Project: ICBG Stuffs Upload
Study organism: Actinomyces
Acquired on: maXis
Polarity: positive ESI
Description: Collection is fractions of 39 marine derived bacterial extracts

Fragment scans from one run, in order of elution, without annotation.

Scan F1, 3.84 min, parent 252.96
138.96, 276
171.94, 157
178.91, 147
183.91, 198
186.26, 164
195.42, 198
198.93, 634
199.92, 153
200.94, 222
207.93, 147
208.93, 157
209.91, 153
216.90, 170
216.93, 194
217.94, 170
218.93, 300
234.46, 252
234.95, 999
235.94, 198
236.95, 150
248.93, 150
252.95, 355

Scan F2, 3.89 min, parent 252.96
48.72, 177
76.88, 187
106.01, 136
112.39, 150
131.03, 163
151.10, 163
163.96, 156
176.90, 228
182.94, 139
183.92, 150
185.92, 153
187.03, 187
194.09, 180
198.92, 999
200.92, 190
208.93, 139
216.94, 184
232.92, 160
232.97, 184
234.95, 734
236.66, 207
252.95, 228

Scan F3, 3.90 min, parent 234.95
115.85, 336
132.91, 320
134.94, 351
140.71, 390
153.75, 398
160.91, 289
161.92, 367
164.46, 359
170.92, 304
174.98, 320
178.91, 328
179.00, 304
180.94, 351
182.94, 406
183.91, 336
198.93, 726
208.93, 343
212.93, 320
216.94, 952
218.93, 460
218.95, 507
234.95, 999

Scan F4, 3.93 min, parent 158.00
62.98, 202
83.68, 240
88.95, 329
97.95, 278
106.96, 215
107.46, 379
116.93, 240
117.97, 209
120.95, 398
122.96, 335
124.98, 999
125.47, 164
125.97, 670
133.98, 468
134.94, 493
137.97, 335
138.95, 209
140.95, 354
142.98, 544
143.46, 341
143.48, 341
152.95, 171

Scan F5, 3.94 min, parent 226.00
59.85, 140
97.97, 263
107.10, 210
120.96, 532
127.99, 280
133.06, 339
138.96, 999
140.87, 146
148.94, 286
152.93, 304
154.05, 187
156.97, 234
166.96, 292
167.92, 193
167.96, 257
169.95, 269
173.93, 210
174.99, 386
184.97, 555
191.94, 327
194.96, 187
215.92, 234

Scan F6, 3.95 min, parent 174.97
77.80, 290
81.44, 232
84.94, 155
105.57, 374
106.96, 316
108.03, 155
108.96, 245
113.96, 226
115.97, 335
120.95, 187
126.79, 161
130.01, 290
133.98, 367
137.45, 303
138.95, 999
139.96, 258
156.96, 838
157.96, 245
157.98, 239
158.98, 284
174.97, 702
175.12, 303

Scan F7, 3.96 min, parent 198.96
65.12, 265
65.77, 319
86.38, 319
108.95, 340
116.93, 416
120.95, 583
121.97, 297
122.95, 751
134.95, 275
138.95, 454
138.97, 594
156.97, 519
156.98, 999
157.96, 292
158.96, 400
158.97, 405
160.98, 286
173.96, 346
174.97, 513
176.98, 394
181.08, 335
183.95, 367

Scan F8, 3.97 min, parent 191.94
47.45, 234
48.64, 196
67.82, 213
75.90, 264
116.93, 234
119.90, 217
120.92, 187
134.94, 999
136.93, 183
149.24, 200
152.96, 280
155.41, 259
156.96, 208
157.95, 251
158.97, 183
159.07, 183
166.92, 200
170.96, 230
172.97, 196
175.98, 183
176.97, 208
186.93, 217

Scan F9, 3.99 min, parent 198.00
56.42, 312
57.76, 346
59.38, 218
122.95, 279
126.93, 307
138.95, 999
140.96, 597
140.98, 251
142.72, 296
143.95, 368
146.95, 273
150.97, 240
154.93, 290
156.60, 262
156.96, 915
158.93, 268
158.96, 374
167.93, 234
168.93, 246
169.07, 223
174.97, 932
175.97, 268

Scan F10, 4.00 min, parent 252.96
88.51, 260
120.96, 255
136.00, 304
146.69, 255
151.95, 264
154.96, 245
165.90, 250
185.92, 318
191.42, 289
191.86, 264
194.91, 250
196.90, 274
196.96, 279
198.93, 920
199.93, 260
203.96, 245
216.93, 382
217.99, 323
221.93, 318
234.54, 260
234.95, 999
236.95, 578

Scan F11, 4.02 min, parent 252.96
106.39, 189
134.18, 185
138.96, 175
146.13, 172
165.90, 179
166.94, 179
168.92, 155
180.92, 295
182.92, 172
188.41, 151
194.91, 151
198.93, 333
200.94, 168
201.53, 254
208.93, 151
215.73, 165
216.94, 391
222.43, 161
234.95, 999
236.93, 151
236.95, 168
244.01, 151

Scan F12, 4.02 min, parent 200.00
67.99, 176
97.83, 205
102.54, 233
104.78, 295
106.56, 205
120.96, 338
122.95, 214
138.02, 205
138.96, 428
138.99, 181
140.96, 999
148.97, 205
152.95, 209
156.96, 523
157.04, 190
157.96, 333
158.97, 576
161.91, 200
174.97, 409
174.99, 352
175.97, 252
176.98, 647
